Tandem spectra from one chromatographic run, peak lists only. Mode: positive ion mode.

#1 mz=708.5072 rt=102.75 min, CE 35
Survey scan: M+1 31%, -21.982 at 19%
402.368 12
501.168 9
504.457 15
518.480 9
528.621 9
537.683 13
593.601 11
594.583 9
607.271 9
627.448 17
632.810 14
648.613 36
650.039 25
662.505 11
663.681 13
672.703 14
676.612 38
690.570 100

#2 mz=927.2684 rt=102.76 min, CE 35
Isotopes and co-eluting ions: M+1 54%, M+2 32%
298.182 33
356.279 45
429.398 57
459.304 30
659.888 27
728.817 33
769.525 27
825.778 29
826.674 64
829.833 28
863.761 56
869.946 58
880.736 30
881.644 26
883.497 26
890.730 100
908.821 86
909.630 64

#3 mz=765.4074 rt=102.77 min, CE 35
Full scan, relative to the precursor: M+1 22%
349.332 11
365.436 15
375.152 11
393.419 100
433.404 10
435.474 14
463.394 26
503.499 15
519.312 10
521.328 38
569.617 13
577.521 10
585.619 9
613.489 45
643.584 25
671.476 11
689.513 64
747.565 44

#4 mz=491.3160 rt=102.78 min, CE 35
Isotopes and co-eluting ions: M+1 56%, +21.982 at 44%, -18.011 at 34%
235.173 10
241.085 9
251.110 10
301.370 11
319.077 11
375.288 12
391.321 12
393.440 14
403.319 24
417.331 16
431.500 28
432.444 12
433.441 39
445.422 34
454.409 10
463.261 16
472.493 58
473.425 100

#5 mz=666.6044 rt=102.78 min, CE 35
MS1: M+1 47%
282.948 16
317.109 20
363.367 11
371.136 13
493.595 14
555.478 22
565.330 29
579.703 20
581.795 26
605.542 11
621.637 11
623.322 13
625.715 26
631.932 13
639.795 19
648.676 92
649.493 100
650.198 33

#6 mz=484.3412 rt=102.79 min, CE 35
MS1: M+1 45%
183.228 7
240.971 9
254.004 9
255.296 7
269.264 14
284.306 10
297.233 100
309.285 8
373.380 11
392.482 23
407.307 36
421.417 8
425.297 13
438.396 15
439.324 10
460.523 10
465.480 50
466.514 44

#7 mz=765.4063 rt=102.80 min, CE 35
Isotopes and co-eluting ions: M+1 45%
349.339 10
351.359 12
365.387 20
375.361 11
393.281 100
411.239 12
435.185 10
463.293 38
503.517 21
521.464 39
537.429 24
545.538 12
595.215 13
613.339 74
671.429 11
689.458 54
746.807 11
747.623 32

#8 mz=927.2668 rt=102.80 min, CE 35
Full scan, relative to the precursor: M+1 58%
355.232 77
357.413 29
429.173 23
561.580 23
629.317 29
644.552 24
653.593 25
756.621 30
768.967 34
783.435 26
866.074 46
869.200 52
869.893 29
877.720 23
889.725 28
890.649 47
908.763 100
909.684 36

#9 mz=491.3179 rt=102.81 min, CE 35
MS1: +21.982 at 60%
195.058 8
352.831 7
359.065 6
361.433 8
373.320 9
391.666 6
393.223 11
403.322 20
417.292 15
431.459 24
433.406 31
447.510 12
454.330 15
455.330 13
459.141 9
463.144 14
472.492 40
473.559 100

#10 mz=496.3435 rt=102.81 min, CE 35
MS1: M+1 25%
340.730 4
345.321 3
370.255 3
383.247 12
384.246 13
391.322 7
417.484 4
439.403 15
440.276 100
450.462 8
477.540 11
478.457 9

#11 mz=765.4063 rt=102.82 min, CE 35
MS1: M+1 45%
351.299 13
365.245 14
375.212 11
393.270 100
394.327 37
411.354 11
435.395 15
463.388 22
503.411 17
521.351 38
522.491 12
595.419 15
613.405 50
614.391 34
689.344 47
690.556 39
747.609 51
748.537 38

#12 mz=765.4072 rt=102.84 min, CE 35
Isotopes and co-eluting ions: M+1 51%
225.222 9
365.395 15
375.419 11
393.280 100
445.437 11
463.290 21
503.377 15
521.376 29
537.378 9
539.418 12
545.441 11
595.207 18
613.387 48
661.511 11
688.362 10
689.473 58
746.612 12
747.666 49

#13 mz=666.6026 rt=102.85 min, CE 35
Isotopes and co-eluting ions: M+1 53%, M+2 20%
211.085 20
277.096 15
283.254 14
362.857 15
371.377 41
496.327 18
531.410 13
538.183 26
553.592 23
554.347 12
561.712 14
610.378 36
621.865 18
625.832 19
639.645 15
647.705 100
648.559 93
649.478 65

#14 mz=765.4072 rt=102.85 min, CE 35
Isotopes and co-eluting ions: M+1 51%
365.418 12
393.282 100
394.264 38
435.447 17
446.298 12
463.296 22
464.299 25
503.492 26
504.397 18
520.516 13
521.331 28
522.356 22
613.406 50
614.517 41
689.488 36
690.576 52
747.618 32
748.577 40

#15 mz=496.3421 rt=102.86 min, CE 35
267.227 3
271.264 4
314.010 4
356.226 6
371.324 4
383.423 5
384.309 31
391.217 7
438.357 6
439.381 35
440.414 100
447.408 5
450.453 4
451.361 5
460.462 5
467.707 4
477.435 7
478.479 21

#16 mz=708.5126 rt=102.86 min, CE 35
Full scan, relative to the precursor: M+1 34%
375.425 12
408.756 10
495.796 15
500.597 11
514.756 12
518.557 25
526.657 15
533.479 15
555.679 25
605.572 11
623.723 14
648.347 36
662.889 57
666.567 11
676.262 14
689.394 40
690.627 100
692.304 21

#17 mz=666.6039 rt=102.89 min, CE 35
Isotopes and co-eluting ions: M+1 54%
207.001 16
311.369 20
395.457 17
457.379 28
490.681 13
492.394 18
495.282 15
515.605 11
538.291 18
549.647 12
554.476 18
578.645 12
591.508 12
595.447 17
610.262 41
634.708 27
647.936 100
648.687 67

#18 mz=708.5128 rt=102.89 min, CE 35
351.381 17
537.534 12
538.398 14
547.171 15
576.431 15
581.757 13
589.687 13
595.592 13
610.502 12
640.511 18
648.605 44
661.862 17
662.802 19
675.678 32
676.660 52
689.721 30
690.663 100
700.531 19

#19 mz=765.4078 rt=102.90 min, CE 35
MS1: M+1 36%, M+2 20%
351.329 14
365.391 14
375.223 13
393.313 100
394.463 18
435.434 15
463.316 31
502.885 11
503.542 12
519.312 16
521.351 26
595.439 12
613.333 47
614.447 28
689.466 62
690.581 33
747.549 35
748.649 29

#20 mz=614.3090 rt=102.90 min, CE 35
538.507 17
539.428 20
541.582 24
542.595 27
545.742 14
553.597 21
555.287 34
556.051 28
556.673 29
564.418 17
567.695 33
568.440 32
569.619 16
577.612 14
581.431 16
595.487 100
596.458 50
597.518 18

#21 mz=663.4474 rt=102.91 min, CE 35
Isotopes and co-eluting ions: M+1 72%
495.411 11
497.660 8
551.344 47
575.655 4
607.467 100
645.509 11

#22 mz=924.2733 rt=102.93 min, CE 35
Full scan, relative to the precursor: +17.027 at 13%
341.287 26
553.809 26
596.471 20
623.592 24
644.233 22
655.701 25
687.456 22
747.545 27
833.687 31
862.386 29
863.722 25
865.628 45
866.607 29
880.604 41
887.438 34
891.380 26
905.606 100
906.848 38

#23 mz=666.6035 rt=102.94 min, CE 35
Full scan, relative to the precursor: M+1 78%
313.100 11
363.126 16
375.651 11
403.428 11
405.163 10
416.078 11
443.134 11
514.430 11
517.549 12
554.313 18
564.795 12
588.654 33
606.462 12
610.428 37
638.478 15
647.774 75
648.958 100
649.795 23

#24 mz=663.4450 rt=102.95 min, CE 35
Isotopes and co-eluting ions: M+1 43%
495.520 11
497.453 4
498.335 3
551.422 69
607.468 100
644.709 6
645.568 8

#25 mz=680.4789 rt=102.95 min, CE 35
372.664 26
406.363 40
437.434 22
495.565 29
543.516 28
551.553 37
552.735 21
595.306 30
619.687 55
620.504 24
621.259 31
624.488 54
637.629 25
639.679 29
648.334 45
661.606 100
662.494 93
663.146 25

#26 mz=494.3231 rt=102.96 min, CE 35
183.221 4
187.062 3
225.189 10
371.418 12
388.708 7
389.374 46
433.378 3
449.327 100
475.374 15
476.373 9

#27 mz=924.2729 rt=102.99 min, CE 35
325.337 19
485.559 18
659.845 29
719.950 20
737.555 24
760.777 19
764.028 22
777.620 19
793.256 23
805.068 22
838.585 22
845.918 31
849.660 23
863.166 19
865.913 24
888.444 19
905.688 100
906.622 54

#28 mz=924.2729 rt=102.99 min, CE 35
355.298 45
428.679 36
429.280 47
467.171 25
471.374 22
592.548 32
644.324 19
670.738 26
685.044 34
721.525 20
768.489 26
863.816 25
864.811 23
867.733 39
879.953 22
888.647 53
906.795 100
907.632 33

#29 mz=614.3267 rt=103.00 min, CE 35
371.339 41
372.321 29
447.516 16
453.453 21
500.350 16
514.625 23
539.496 26
542.328 21
553.367 49
555.481 29
556.448 31
567.631 74
569.657 21
577.640 32
581.323 26
583.537 27
595.530 100
596.521 39

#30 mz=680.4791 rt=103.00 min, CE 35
398.450 14
432.520 10
437.207 24
438.286 9
447.479 7
491.554 7
505.267 17
509.292 8
552.448 8
577.609 8
586.241 15
605.465 16
619.778 32
621.954 10
622.842 14
647.480 9
661.944 100
662.775 31

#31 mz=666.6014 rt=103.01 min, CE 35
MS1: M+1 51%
385.274 19
419.339 17
455.497 24
491.383 21
495.447 21
537.458 20
555.505 22
565.547 34
569.805 19
579.363 29
605.645 19
608.916 46
611.425 18
625.460 35
639.730 41
648.992 65
649.871 100
652.741 36

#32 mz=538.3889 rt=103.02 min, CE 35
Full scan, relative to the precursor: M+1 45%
261.237 14
284.337 9
299.360 60
349.367 9
351.151 18
383.347 12
391.292 12
440.732 8
467.093 20
480.106 12
492.581 21
495.474 20
503.615 12
510.274 18
519.693 49
520.515 100
521.416 19
529.390 28

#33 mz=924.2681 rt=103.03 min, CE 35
696.040 26
709.674 31
725.641 33
755.895 27
757.762 34
761.894 52
821.632 90
835.605 48
842.548 39
864.133 42
865.162 33
867.094 54
877.460 47
879.813 45
888.316 31
893.862 34
905.858 100
906.880 75

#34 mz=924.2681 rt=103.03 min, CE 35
354.985 44
358.818 34
637.817 33
651.744 52
678.535 32
683.884 32
691.274 33
694.721 56
698.077 54
748.661 100
864.961 71
867.009 32
878.750 52
879.966 42
881.940 67
888.221 52
906.526 72
907.727 70

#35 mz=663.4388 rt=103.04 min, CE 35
495.312 10
498.356 5
532.735 5
551.458 54
557.365 3
575.505 15
604.955 4
606.408 6
607.539 100
626.664 3
644.653 9
645.742 17

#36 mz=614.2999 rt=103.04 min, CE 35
367.373 10
372.312 14
483.479 12
509.400 13
533.707 11
542.227 10
551.612 12
553.432 19
555.553 29
556.438 10
567.555 35
568.468 14
569.398 17
577.213 13
581.475 12
585.346 15
595.592 100
596.672 31

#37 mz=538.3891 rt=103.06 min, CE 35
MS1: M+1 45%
281.337 100
405.975 3
466.429 5
477.380 3
478.273 3
495.574 3
519.628 11
520.597 13

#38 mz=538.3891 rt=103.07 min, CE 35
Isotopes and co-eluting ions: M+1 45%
283.344 12
332.665 20
353.328 9
371.345 12
376.183 11
395.358 15
414.465 8
425.324 14
451.467 16
475.548 9
477.379 32
478.865 13
481.347 30
493.385 37
495.455 38
507.524 25
520.518 41
521.352 100

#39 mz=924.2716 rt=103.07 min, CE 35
429.188 62
569.721 26
621.494 25
646.835 28
685.642 24
695.090 24
719.812 30
725.223 25
737.629 24
823.960 21
839.729 28
864.899 43
866.514 44
878.516 46
879.744 42
888.930 100
906.543 79
907.779 46

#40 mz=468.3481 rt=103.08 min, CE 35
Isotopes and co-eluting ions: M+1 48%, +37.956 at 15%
391.381 18
423.352 100

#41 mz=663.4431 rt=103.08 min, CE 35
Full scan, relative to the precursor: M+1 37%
495.340 9
498.086 5
551.365 67
575.457 6
607.452 100
644.821 4
645.470 4

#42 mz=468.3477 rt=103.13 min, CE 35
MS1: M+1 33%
391.316 17
423.400 100

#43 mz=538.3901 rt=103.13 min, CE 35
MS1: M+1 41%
237.103 5
299.294 100
317.341 5
407.846 9
439.491 7
450.503 7
466.385 12
479.415 11
494.523 9
496.524 9
501.757 8
509.318 9
511.121 5
519.483 62
520.451 50
521.471 8
523.533 8
533.313 6

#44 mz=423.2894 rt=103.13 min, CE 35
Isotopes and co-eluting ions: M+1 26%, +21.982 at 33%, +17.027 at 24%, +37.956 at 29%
159.110 25
161.155 26
183.150 9
201.204 12
213.186 17
229.185 39
263.212 50
265.293 9
291.274 19
315.234 100
329.341 43
363.332 26
373.441 8
377.389 12
379.439 14
391.295 38
395.433 38
405.370 21

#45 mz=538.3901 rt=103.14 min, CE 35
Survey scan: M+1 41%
279.304 12
281.352 92
295.696 13
341.173 14
407.049 9
423.396 15
425.483 15
437.238 10
459.386 12
465.514 10
479.295 20
481.470 22
493.298 40
502.845 16
507.143 21
520.495 71
521.511 100
529.956 18

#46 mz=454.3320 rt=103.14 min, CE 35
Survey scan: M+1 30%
391.336 14
423.413 100

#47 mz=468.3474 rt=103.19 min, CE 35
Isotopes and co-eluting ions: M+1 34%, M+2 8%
391.406 15
423.370 100

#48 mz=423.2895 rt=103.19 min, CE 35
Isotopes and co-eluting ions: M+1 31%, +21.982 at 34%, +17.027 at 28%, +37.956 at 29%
159.045 28
161.118 26
183.104 8
201.180 11
211.167 10
213.229 18
229.159 40
263.225 51
265.234 9
291.206 16
315.255 100
329.343 45
335.160 10
363.326 27
379.446 13
391.443 40
395.324 41
405.403 22

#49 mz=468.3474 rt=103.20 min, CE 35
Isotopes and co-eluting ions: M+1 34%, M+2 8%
391.359 18
392.360 8
423.386 100
424.381 46

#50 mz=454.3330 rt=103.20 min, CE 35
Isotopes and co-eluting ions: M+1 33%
391.325 15
423.388 100

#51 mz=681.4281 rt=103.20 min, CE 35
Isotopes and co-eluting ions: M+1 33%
319.148 5
393.445 4
407.413 3
421.278 6
431.409 3
438.250 14
439.341 100
467.424 7
515.439 3
533.514 4
553.021 7
553.662 14
561.501 3
579.559 9
649.572 3
662.662 4
663.513 7

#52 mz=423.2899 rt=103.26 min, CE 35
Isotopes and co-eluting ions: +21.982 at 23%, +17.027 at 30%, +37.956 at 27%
159.107 25
161.087 25
183.180 11
201.214 23
213.184 18
229.193 52
263.157 59
265.218 15
291.313 20
297.304 14
315.250 100
329.338 55
363.320 32
373.385 13
379.361 13
391.351 50
395.380 46
405.391 43

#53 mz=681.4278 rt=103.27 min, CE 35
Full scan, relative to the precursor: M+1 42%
259.240 4
319.155 14
407.416 7
421.378 5
423.419 6
431.441 8
438.656 43
439.475 100
533.581 7
551.431 5
552.554 6
553.542 21
561.475 9
579.655 9
595.675 6
635.534 5
662.854 8
663.693 14

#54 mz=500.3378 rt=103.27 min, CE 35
233.153 4
248.289 7
305.273 100
324.143 7
334.372 5
375.020 15
397.439 8
399.408 11
417.666 5
426.305 5
446.313 8
449.894 5
456.330 8
471.241 5
472.677 6
481.492 21
482.816 9
486.804 5

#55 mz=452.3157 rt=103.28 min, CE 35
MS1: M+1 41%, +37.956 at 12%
389.406 5
407.341 100
433.409 4

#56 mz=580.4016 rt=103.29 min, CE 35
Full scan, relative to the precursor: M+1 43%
305.365 8
323.379 15
363.283 7
391.375 8
416.753 8
449.425 8
463.391 14
506.702 8
516.434 11
517.698 11
519.341 29
520.374 10
521.413 7
533.393 10
535.718 11
537.512 9
561.579 100
562.673 27

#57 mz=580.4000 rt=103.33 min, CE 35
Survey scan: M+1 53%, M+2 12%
267.239 19
281.196 15
323.354 41
327.151 11
375.253 12
426.487 14
491.366 14
519.506 14
521.529 29
522.540 16
535.539 14
537.628 11
543.756 17
550.007 11
551.429 12
561.481 100
562.404 99
563.437 19

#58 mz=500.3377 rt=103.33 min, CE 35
188.216 6
277.234 4
299.113 4
301.349 5
305.216 100
327.351 4
329.235 6
346.335 3
388.478 5
441.711 3
453.537 4
455.669 12
481.509 9
482.663 36

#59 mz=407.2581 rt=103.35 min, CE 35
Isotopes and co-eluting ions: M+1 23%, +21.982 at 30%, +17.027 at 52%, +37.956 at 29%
159.097 14
161.071 19
163.148 14
227.211 15
229.168 33
239.146 16
241.132 14
247.221 26
255.165 18
275.169 19
297.233 17
299.293 72
313.325 57
323.272 13
351.341 12
361.301 26
379.291 49
389.359 100

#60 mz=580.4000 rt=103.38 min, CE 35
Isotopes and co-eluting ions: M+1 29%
321.153 12
323.323 33
324.306 12
332.101 10
365.377 13
401.407 12
425.433 10
441.397 13
491.673 20
494.531 13
497.731 11
505.739 20
519.583 18
520.538 21
521.517 36
534.635 14
561.535 100
562.562 52

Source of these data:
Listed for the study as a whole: Petroselinum crispum, blank sample
MS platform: LTQ-FT (Thermo Fisher Scientific)
Run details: cultivar: Paramount; treatment: cultivation shelf grown, 15N labeled; tissue: root
Dataset: LC-MS analysis of parsley
